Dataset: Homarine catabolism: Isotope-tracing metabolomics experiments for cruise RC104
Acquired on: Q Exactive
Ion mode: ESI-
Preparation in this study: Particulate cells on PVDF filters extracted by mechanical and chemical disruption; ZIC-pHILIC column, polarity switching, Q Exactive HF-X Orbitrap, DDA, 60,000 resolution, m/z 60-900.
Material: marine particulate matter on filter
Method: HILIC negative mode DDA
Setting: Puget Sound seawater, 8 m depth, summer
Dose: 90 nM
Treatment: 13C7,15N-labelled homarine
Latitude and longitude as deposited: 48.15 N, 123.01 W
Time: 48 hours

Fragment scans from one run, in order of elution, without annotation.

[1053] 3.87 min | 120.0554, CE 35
# s (> 30 %)
120.056
# w (≤ 10 %)
61.987, 65.013, 68.032, 79.029, 79.956, 94.114, 103.919, 112.136

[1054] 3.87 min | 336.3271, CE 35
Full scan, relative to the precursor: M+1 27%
# s (> 30 %)
336.327
# w (≤ 10 %)
58.029, 64.011, 67.061, 93.062, 171.151, 214.829, 224.214, 262.195, 274.881, 298.138

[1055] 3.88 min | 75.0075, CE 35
# s (> 30 %)
75.008
# m (10–30 %)
59.966
# w (≤ 10 %)
53.447

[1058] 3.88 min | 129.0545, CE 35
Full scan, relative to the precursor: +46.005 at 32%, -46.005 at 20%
# s (> 30 %)
59.013, 65.013, 83.049, 85.064, 111.044, 129.054

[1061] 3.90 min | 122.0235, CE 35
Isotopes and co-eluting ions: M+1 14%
# s (> 30 %)
95.024, 122.024
# m (10–30 %)
56.995, 57.898, 66.922, 79.029, 81.045, 115.942

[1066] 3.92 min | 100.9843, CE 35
# s (> 30 %)
56.995, 58.029, 60.992, 74.992, 78.872, 84.950
# m (10–30 %)
69.000

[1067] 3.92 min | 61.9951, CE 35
# s (> 30 %)
61.987, 61.995
# w (≤ 10 %)
60.992

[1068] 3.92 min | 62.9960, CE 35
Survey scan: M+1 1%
# s (> 30 %)
62.996

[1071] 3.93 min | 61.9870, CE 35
# s (> 30 %)
61.987, 61.995
# w (≤ 10 %)
60.992

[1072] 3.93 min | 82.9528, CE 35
# s (> 30 %)
82.953
# w (≤ 10 %)
66.958

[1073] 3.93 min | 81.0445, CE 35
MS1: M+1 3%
# s (> 30 %)
81.045
# m (10–30 %)
65.013
# w (≤ 10 %)
64.018

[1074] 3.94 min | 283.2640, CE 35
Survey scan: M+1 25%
# s (> 30 %)
283.264

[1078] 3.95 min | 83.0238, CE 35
# s (> 30 %)
66.958, 83.024

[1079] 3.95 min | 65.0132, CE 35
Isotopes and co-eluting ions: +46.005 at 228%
# s (> 30 %)
65.013
# w (≤ 10 %)
64.005, 64.969

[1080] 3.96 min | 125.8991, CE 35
# s (> 30 %)
125.899
# w (≤ 10 %)
52.908, 71.994, 99.112

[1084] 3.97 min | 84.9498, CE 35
# s (> 30 %)
84.950
# w (≤ 10 %)
68.955

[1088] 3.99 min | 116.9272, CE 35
# s (> 30 %)
116.927
# m (10–30 %)
99.925
# w (≤ 10 %)
73.028, 90.009

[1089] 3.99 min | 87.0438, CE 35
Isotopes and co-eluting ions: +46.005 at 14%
# s (> 30 %)
87.044
# w (≤ 10 %)
66.399, 72.322, 72.329, 72.421, 75.711, 79.130

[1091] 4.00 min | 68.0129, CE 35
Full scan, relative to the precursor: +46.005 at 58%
# s (> 30 %)
50.002, 68.013
# w (≤ 10 %)
65.997

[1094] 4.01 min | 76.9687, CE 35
# s (> 30 %)
76.969
# w (≤ 10 %)
59.966, 59.984

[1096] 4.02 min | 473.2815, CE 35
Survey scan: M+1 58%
# s (> 30 %)
473.283
# w (≤ 10 %)
52.979, 77.973, 183.858, 205.159, 218.784, 237.218, 245.929, 291.244, 457.251

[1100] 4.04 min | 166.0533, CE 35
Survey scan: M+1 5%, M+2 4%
# s (> 30 %)
79.956, 166.053
# w (≤ 10 %)
80.964

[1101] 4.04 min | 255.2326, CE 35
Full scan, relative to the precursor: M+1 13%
# s (> 30 %)
255.233

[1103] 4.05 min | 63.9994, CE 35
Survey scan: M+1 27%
# s (> 30 %)
63.999
# w (≤ 10 %)
59.959

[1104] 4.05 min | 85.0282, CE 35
# s (> 30 %)
68.955, 85.028

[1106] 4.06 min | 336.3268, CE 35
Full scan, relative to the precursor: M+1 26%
# s (> 30 %)
336.327
# w (≤ 10 %)
58.029, 61.921, 61.987, 79.885, 80.027, 140.892, 224.213, 245.110, 254.907, 274.880, 291.020

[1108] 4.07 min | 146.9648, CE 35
# s (> 30 %)
61.987
# w (≤ 10 %)
65.013, 105.045, 119.024

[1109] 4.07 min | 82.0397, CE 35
# s (> 30 %)
82.040
# m (10–30 %)
66.009, 66.958
# w (≤ 10 %)
64.018, 65.997, 66.017

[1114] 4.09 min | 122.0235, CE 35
# s (> 30 %)
79.029, 122.024
# m (10–30 %)
61.987, 67.964, 81.045

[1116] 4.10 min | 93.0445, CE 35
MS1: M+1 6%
# s (> 30 %)
93.045
# w (≤ 10 %)
65.013, 65.038, 65.997, 66.034, 73.010

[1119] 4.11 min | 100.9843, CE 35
# s (> 30 %)
56.995, 60.992, 74.993, 84.950
# m (10–30 %)
56.917, 80.006

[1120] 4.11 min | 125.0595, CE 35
# s (> 30 %)
61.081, 65.997, 69.073, 78.892, 96.959, 120.868

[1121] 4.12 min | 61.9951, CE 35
# s (> 30 %)
61.987, 61.995
# w (≤ 10 %)
60.992

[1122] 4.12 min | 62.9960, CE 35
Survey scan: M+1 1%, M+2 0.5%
# s (> 30 %)
62.996

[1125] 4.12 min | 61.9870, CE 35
# s (> 30 %)
61.987, 61.995
# w (≤ 10 %)
60.992

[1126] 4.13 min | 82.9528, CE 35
# s (> 30 %)
82.953
# w (≤ 10 %)
66.958

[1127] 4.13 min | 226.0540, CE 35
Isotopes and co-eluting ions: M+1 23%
# s (> 30 %)
57.033, 156.012, 226.054
# m (10–30 %)
61.987, 141.001, 218.914
# w (≤ 10 %)
55.053, 64.969, 79.075, 93.034, 140.071

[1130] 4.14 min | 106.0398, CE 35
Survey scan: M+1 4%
# s (> 30 %)
106.040
# m (10–30 %)
64.018, 65.013
# w (≤ 10 %)
59.995, 79.029

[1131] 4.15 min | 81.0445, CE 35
# s (> 30 %)
81.045
# m (10–30 %)
65.013
# w (≤ 10 %)
64.018

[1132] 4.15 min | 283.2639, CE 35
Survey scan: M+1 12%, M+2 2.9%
# s (> 30 %)
283.264
# w (≤ 10 %)
218.269
